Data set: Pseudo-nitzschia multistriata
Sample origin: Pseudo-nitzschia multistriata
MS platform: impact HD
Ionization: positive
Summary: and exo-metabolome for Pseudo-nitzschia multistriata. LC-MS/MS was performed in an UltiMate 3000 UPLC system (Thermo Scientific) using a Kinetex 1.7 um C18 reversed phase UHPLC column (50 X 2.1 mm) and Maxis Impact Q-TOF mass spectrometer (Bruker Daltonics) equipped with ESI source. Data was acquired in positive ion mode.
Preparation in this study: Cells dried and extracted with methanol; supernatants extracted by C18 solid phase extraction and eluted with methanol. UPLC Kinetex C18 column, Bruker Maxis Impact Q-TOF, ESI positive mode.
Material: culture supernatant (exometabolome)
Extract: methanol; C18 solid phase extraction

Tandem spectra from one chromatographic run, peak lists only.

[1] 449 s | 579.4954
Vs 50-100% | 579.4949
W 0-5% | 123.0064, 197.0504, 209.0546, 211.0710, 235.1054, 237.0886, 295.1314, 307.1328, 323.1324, 337.1471, 351.1642, 577.3942

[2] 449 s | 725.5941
Vs 50-100% | 685.4379, 725.5937
S 20-50% | 686.4417
M 5-20% | 495.2639, 551.3245, 607.3878, 608.3969, 687.4465
W 0-5% | 439.1944, 496.2635, 552.3315, 663.4531

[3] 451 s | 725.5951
Vs 50-100% | 685.4373
S 20-50% | 686.4404, 725.5952
M 5-20% | 495.2592, 551.3262, 607.3921, 687.4467
W 0-5% | 439.1964, 496.2651, 552.3293, 608.3932, 663.4571, 688.4545, 703.4495

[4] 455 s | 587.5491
Vs 50-100% | 587.5486
M 5-20% | 123.0038
W 0-5% | 137.0213, 166.0705, 181.0594, 195.0346, 195.0726, 211.0720, 230.1154, 237.0855, 253.0846, 267.1010, 271.0978, 313.1469, 329.1462, 515.4447, 585.2966, 585.4887

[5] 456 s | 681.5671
Vs 50-100% | 681.5652
M 5-20% | 551.3254
W 0-5% | 123.0053, 209.0532, 235.1126, 253.0873, 255.0998, 307.1370, 329.1475, 337.1519, 495.2582, 496.2610, 552.3212, 553.3292, 607.3898, 608.3918, 663.4619, 679.4536

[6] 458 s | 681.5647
Vs 50-100% | 681.5652
W 0-5% | 163.0407, 197.0523, 209.0506, 235.1041, 237.0883, 253.0864, 267.0976, 323.1285, 439.1908, 495.2585, 496.2710, 551.3284, 552.3303, 607.3884, 608.3960, 663.4643, 679.3587

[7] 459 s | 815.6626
Vs 50-100% | 815.6617
M 5-20% | 123.0047
W 0-5% | 153.1036, 181.0567, 197.0509, 209.0550, 250.0982, 255.1017, 267.0969, 297.1062, 325.1477, 329.1432, 379.1703, 411.1911, 456.2485, 655.3662, 813.3803, 813.6131

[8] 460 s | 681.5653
Vs 50-100% | 681.5654
M 5-20% | 495.2621
W 0-5% | 123.0034, 197.0507, 211.0738, 237.0879, 253.1217, 265.0863, 307.1312, 323.1270, 329.1432, 425.3133, 496.2659, 551.3275, 607.3948, 608.3949, 663.4576, 679.3840

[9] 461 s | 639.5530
Vs 50-100% | 639.5545
M 5-20% | 637.5385
W 0-5% | 123.0028, 137.0219, 142.9075, 166.0619, 179.0765, 181.0548, 193.0574, 209.0556, 255.1058, 295.1302, 313.1481, 329.1424, 365.1840, 369.1691, 509.2715, 637.3890

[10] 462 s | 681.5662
Vs 50-100% | 681.5654
M 5-20% | 551.3250
W 0-5% | 123.0037, 197.0515, 237.0881, 251.1070, 271.0935, 309.1185, 329.1442, 439.1941, 440.2075, 495.2616, 496.2621, 552.3267, 607.3845, 608.3885, 664.4573, 678.3069

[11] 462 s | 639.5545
Vs 50-100% | 639.5534
S 20-50% | 637.5396
W 0-5% | 123.0044, 137.0238, 195.0719, 209.0539, 237.0890, 251.1074, 267.1011, 295.1346, 323.1299, 329.1459, 337.1506, 367.1606, 367.1960, 457.3449, 636.5633, 637.2999

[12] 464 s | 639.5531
Vs 50-100% | 637.5372, 639.5526
W 0-5% | 123.0042, 181.0573, 221.0933, 237.0893, 251.1045, 265.1227, 267.1026, 323.1311, 325.1485, 381.1757, 637.3692, 637.4362

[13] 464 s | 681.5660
Vs 50-100% | 681.5672
M 5-20% | 495.2602, 551.3262, 607.3932, 663.4529
W 0-5% | 123.0050, 211.0694, 237.0915, 307.1362, 323.1236, 329.1418, 439.2006, 496.2762, 552.3293, 664.4556, 678.4931, 679.3718, 679.4174

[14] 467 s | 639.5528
Vs 50-100% | 637.5379
S 20-50% | 639.5532
W 0-5% | 123.0057

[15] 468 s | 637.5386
Vs 50-100% | 637.5386
W 0-5% | 237.0876, 283.2452, 311.1311, 635.3722

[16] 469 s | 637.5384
Vs 50-100% | 637.5381
W 0-5% | 636.4268, 637.3120

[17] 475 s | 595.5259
Vs 50-100% | 595.5254
M 5-20% | 593.5099
W 0-5% | 122.0581, 123.0042, 124.0484, 137.0226, 193.0575, 197.0499, 221.0963, 239.0675, 271.0936, 293.1196, 295.1331, 307.1374, 323.1287, 337.1121, 351.1336, 593.3033

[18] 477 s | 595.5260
Vs 50-100% | 595.5269
S 20-50% | 593.5095
W 0-5% | 122.0587, 123.0032, 124.0503, 163.0460, 183.0358, 209.0532, 235.1113, 237.0859, 251.0690, 251.1073, 279.1034, 279.1405, 293.1195, 295.1375, 351.1654, 593.2700

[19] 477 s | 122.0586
Vs 50-100% | 122.0586
S 20-50% | 106.0233
M 5-20% | 79.0067, 91.0091, 105.0018, 107.0324, 120.0451

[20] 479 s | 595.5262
Vs 50-100% | 595.5267
S 20-50% | 593.5128
W 0-5% | 123.0050, 137.0232, 193.0543, 195.0718, 197.0491, 237.0865, 251.1049, 263.1072, 265.1222, 309.1192, 310.2989, 311.1312, 323.1317, 365.1512, 413.3159, 593.3743

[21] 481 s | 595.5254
Vs 50-100% | 593.5107, 595.5256
M 5-20% | 122.0594
W 0-5% | 123.0051, 183.0331, 209.0545, 237.0889, 251.1077, 293.1259, 307.1322, 310.2942, 311.1344, 323.1274, 339.1296, 349.1847, 369.1781, 381.1796, 593.3573

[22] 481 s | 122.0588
Vs 50-100% | 122.0583
S 20-50% | 79.0084, 107.0318
M 5-20% | 76.9920, 81.0225, 95.0071, 106.0238

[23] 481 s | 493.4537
Vs 50-100% | 493.4531
M 5-20% | 123.0033, 251.1080
W 0-5% | 137.0228, 139.0343, 179.0759, 181.0559, 193.0561, 197.0519, 209.0526, 221.0899, 235.1056, 249.0872, 267.1031, 279.1376, 293.1185, 307.1358, 491.3037

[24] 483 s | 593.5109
Vs 50-100% | 593.5105
W 0-5% | 122.0592, 123.0060, 137.0222, 181.0549, 195.0968, 197.0510, 209.0539, 237.0867, 249.0885, 251.1007, 279.1014, 591.4062

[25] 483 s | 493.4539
Vs 50-100% | 493.4544
M 5-20% | 123.0033, 137.0208, 237.0887, 491.2866
W 0-5% | 123.0425, 124.9848, 181.0538, 193.0555, 207.0718, 209.0522, 219.0755, 251.0660, 277.1609, 431.2719, 433.2852, 490.4297, 491.2203

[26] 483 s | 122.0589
Vs 50-100% | 122.0585
S 20-50% | 106.0246, 107.0311
M 5-20% | 76.9924, 79.0070, 81.0232, 95.0079, 120.0444

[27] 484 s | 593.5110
Vs 50-100% | 593.5108
W 0-5% | 593.4229

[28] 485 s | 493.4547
Vs 50-100% | 493.4549
M 5-20% | 123.0057, 193.0587
W 0-5% | 179.0796, 181.0567, 191.0422, 195.0744, 209.0559, 237.0919, 239.0612, 265.1263, 267.1059, 279.1024, 279.1349, 291.1403, 411.1847, 491.2546, 491.3245

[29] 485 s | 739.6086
Vs 50-100% | 739.6106
M 5-20% | 500.3857, 736.6095, 737.6124
W 0-5% | 80.0035, 123.0033, 137.0218, 209.0535, 236.1278, 237.0845, 253.1203, 295.1347, 329.1466, 423.2299, 495.2682, 496.2645, 499.2342, 737.4098

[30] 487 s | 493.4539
Vs 50-100% | 493.4555
M 5-20% | 123.0030, 163.0419, 209.0507, 235.1052, 237.0889, 251.1095, 277.1201, 307.1342, 351.1655, 411.1593, 435.2311, 491.2684, 491.3228
W 0-5% | 195.0706, 223.0726, 253.1147, 281.1615

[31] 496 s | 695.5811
Vs 50-100% | 695.5800
W 0-5% | 123.0046, 123.0417, 137.0220, 179.0403, 195.0733, 271.0971, 279.1055, 279.1422, 351.1607, 369.1791, 381.1768, 385.1733, 421.2210, 437.2142, 693.3311, 693.3813, 693.4768

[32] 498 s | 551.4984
Vs 50-100% | 551.4982
W 0-5% | 123.0065, 137.0236, 169.0151, 177.0577, 181.0529, 193.0562, 209.0512, 211.0718, 255.0944, 267.1021, 295.0991, 307.1424, 309.1524, 321.1153, 365.1398, 549.2545, 549.3207

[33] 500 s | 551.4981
Vs 50-100% | 551.4985
W 0-5% | 123.0063, 137.0214, 181.0569, 197.0525, 209.0568, 237.0869, 239.0651, 249.0890, 251.1105, 277.1272, 279.1045, 293.1211, 295.0985, 295.1329, 309.1518, 355.2676, 549.2786

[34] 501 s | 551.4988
Vs 50-100% | 551.4996
W 0-5% | 123.0039, 124.0099, 179.0396, 193.0542, 197.0532, 211.0703, 237.0873, 251.1052, 263.1071, 279.1021, 298.3275, 307.1358, 309.1127, 321.1496, 339.1298, 365.1870, 549.3303

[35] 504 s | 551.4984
Vs 50-100% | 551.4996
M 5-20% | 181.0547, 209.0526, 237.0906, 549.3641, 549.4822
W 0-5% | 123.0041, 179.0402, 193.0568, 197.0515, 219.0769, 221.0943, 251.1039, 253.0824, 267.1014, 295.1324, 305.1694, 323.1291

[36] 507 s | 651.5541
Vs 50-100% | 651.5546
W 0-5% | 123.0044, 137.0235, 181.0543, 197.0493, 209.0486, 221.0922, 237.0875, 249.0888, 251.1045, 293.1172, 293.1574, 295.0979, 309.1473, 311.1249, 323.1288, 351.1674, 649.4547

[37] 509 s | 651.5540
Vs 50-100% | 651.5546
W 0-5% | 195.0722, 197.0524, 207.0740, 237.0888, 255.0943, 293.1195, 295.1357, 311.1315, 323.1335, 329.1404, 341.1435, 345.1324, 649.3555, 649.4495

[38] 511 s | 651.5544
Vs 50-100% | 651.5544
W 0-5% | 123.0048, 137.0208, 209.0551, 237.0877, 251.1048, 341.1439, 649.4045, 649.4518

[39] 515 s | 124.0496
Vs 50-100% | 121.0495, 122.0589
S 20-50% | 79.0070, 107.0318
M 5-20% | 76.9918, 80.0089, 81.0237, 94.0222, 106.0052, 106.0251, 108.0344, 120.0432

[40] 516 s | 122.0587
Vs 50-100% | 122.0581
S 20-50% | 106.0239
M 5-20% | 79.0069, 95.0062, 105.0036, 107.0320, 108.0387, 120.0420
W 0-5% | 92.0146

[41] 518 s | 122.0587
Vs 50-100% | 122.0583
S 20-50% | 106.0245
M 5-20% | 79.0078, 105.0025, 107.0323, 120.0405
W 0-5% | 76.9904, 95.0067, 96.0071

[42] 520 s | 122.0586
Vs 50-100% | 122.0584
S 20-50% | 106.0250, 107.0320
M 5-20% | 76.9917, 79.0066, 92.0080, 95.0069, 105.0034, 120.0414
W 0-5% | 80.0124, 81.0238, 108.0363, 118.0258

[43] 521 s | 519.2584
Vs 50-100% | 519.2569
M 5-20% | 517.3612
W 0-5% | 88.0680, 102.9692, 137.0229, 173.0455, 193.0562, 209.0517, 223.0754, 237.0874, 268.9742, 285.1187, 293.1230, 298.3320, 349.1529, 357.1292, 437.2179, 517.2192

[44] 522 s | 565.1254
Vs 50-100% | 565.1249
M 5-20% | 436.9625
W 0-5% | 186.9653, 244.9339, 263.1060, 318.9056, 355.9167, 422.9462, 437.9683, 439.9688, 450.9861, 451.9869, 469.9579, 562.4003, 563.1085, 563.2779, 563.3836

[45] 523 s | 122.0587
Vs 50-100% | 122.0589
S 20-50% | 79.0071, 106.0237, 107.0312
M 5-20% | 95.0063, 105.0033, 120.0433
W 0-5% | 76.9928, 80.0144, 83.0157, 94.0227, 111.0229

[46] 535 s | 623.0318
Vs 50-100% | 540.0027, 623.0332
S 20-50% | 477.9829, 558.0165
M 5-20% | 186.9664, 240.9456, 331.9387, 351.9467, 393.9596, 413.9684, 415.9603, 455.9805, 457.9756, 475.9847, 541.0045
W 0-5% | 254.9613, 353.9426, 394.9593

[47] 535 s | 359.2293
Vs 50-100% | 359.2288
S 20-50% | 87.9766
M 5-20% | 104.9512, 254.2273, 316.9178, 336.9195
W 0-5% | 123.0420, 228.8707, 357.1857

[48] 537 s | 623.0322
Vs 50-100% | 540.0030, 623.0320
S 20-50% | 477.9852, 558.0152
M 5-20% | 331.9401, 351.9468, 393.9614, 413.9678, 415.9637, 455.9817, 475.9893, 541.0048
W 0-5% | 269.9177, 329.9447, 353.9432, 395.9584, 457.9754, 478.9829

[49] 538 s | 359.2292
Vs 50-100% | 359.2289
M 5-20% | 87.9769, 104.9491, 227.8863, 256.8819, 258.8771, 314.8981, 318.9131, 336.9189
W 0-5% | 132.9261, 169.0914, 244.8844, 316.9151, 334.9238

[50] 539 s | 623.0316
Vs 50-100% | 540.0021, 623.0323
S 20-50% | 477.9827, 558.0147
M 5-20% | 331.9396, 393.9614, 413.9688, 415.9632, 455.9804, 475.9870, 541.0052
W 0-5% | 351.9459, 373.9529, 457.9743, 478.9768

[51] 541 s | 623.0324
Vs 50-100% | 540.0029, 623.0319
S 20-50% | 477.9837, 558.0131
M 5-20% | 289.9254, 331.9376, 351.9467, 393.9605, 413.9695, 415.9641, 455.9815, 475.9883, 541.0068
W 0-5% | 353.9456, 373.9538, 395.9576, 478.9832

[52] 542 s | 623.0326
Vs 50-100% | 540.0031, 623.0315
S 20-50% | 477.9842, 558.0124
M 5-20% | 289.9254, 331.9394, 351.9452, 393.9607, 413.9698, 415.9641, 455.9800, 457.9776, 475.9881, 541.0103
W 0-5% | 287.9313, 353.9456, 395.9582, 478.9840

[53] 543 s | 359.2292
Vs 50-100% | 359.2279
M 5-20% | 87.9778, 318.9164
W 0-5% | 159.0201, 247.9978, 310.9151

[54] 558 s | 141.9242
Vs 50-100% | 112.9895
S 20-50% | 111.9821, 126.0006
M 5-20% | 72.8876, 90.9039, 96.9646
W 0-5% | 67.8898, 82.9333, 85.9757, 98.9873, 108.9179, 116.9313, 131.9406, 138.9847

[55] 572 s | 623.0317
Vs 50-100% | 540.0029, 623.0317
S 20-50% | 477.9836, 558.0134
M 5-20% | 289.9258, 331.9397, 351.9468, 393.9600, 413.9687, 415.9644, 455.9793, 457.9766, 475.9879, 541.0053
W 0-5% | 395.9560, 478.9832

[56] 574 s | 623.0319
Vs 50-100% | 540.0029, 623.0319
S 20-50% | 477.9832, 558.0139
M 5-20% | 289.9261, 331.9390, 351.9473, 393.9610, 413.9672, 415.9641, 455.9804, 475.9884, 541.0061
W 0-5% | 353.9424, 457.9747, 478.9830

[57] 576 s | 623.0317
Vs 50-100% | 540.0029, 623.0315
S 20-50% | 477.9836, 558.0144
M 5-20% | 289.9254, 331.9396, 351.9470, 393.9608, 413.9676, 415.9646, 455.9805, 475.9883, 541.0054
W 0-5% | 287.9300, 353.9435, 373.9523, 457.9765, 559.0155

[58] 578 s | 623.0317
Vs 50-100% | 540.0026, 623.0322
S 20-50% | 477.9839, 558.0142
M 5-20% | 289.9252, 331.9403, 351.9474, 393.9607, 413.9680, 415.9644, 455.9810, 457.9763, 475.9876, 541.0056
W 0-5% | 269.9188, 353.9437, 478.9798, 559.0175

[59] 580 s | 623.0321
Vs 50-100% | 540.0032, 623.0322
S 20-50% | 475.9878, 477.9836, 558.0136
M 5-20% | 289.9260, 331.9406, 351.9483, 393.9607, 413.9677, 415.9628, 455.9810, 541.0052
W 0-5% | 353.9420, 373.9518, 457.9778, 478.9813, 559.0148

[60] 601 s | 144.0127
Vs 50-100% | 112.9887
S 20-50% | 111.9809, 125.9995, 144.0124
M 5-20% | 96.9631, 113.9912
W 0-5% | 60.9358, 70.9463, 84.9684, 85.9723, 90.9049, 105.0048, 114.9832, 118.9021, 127.9952, 131.9409
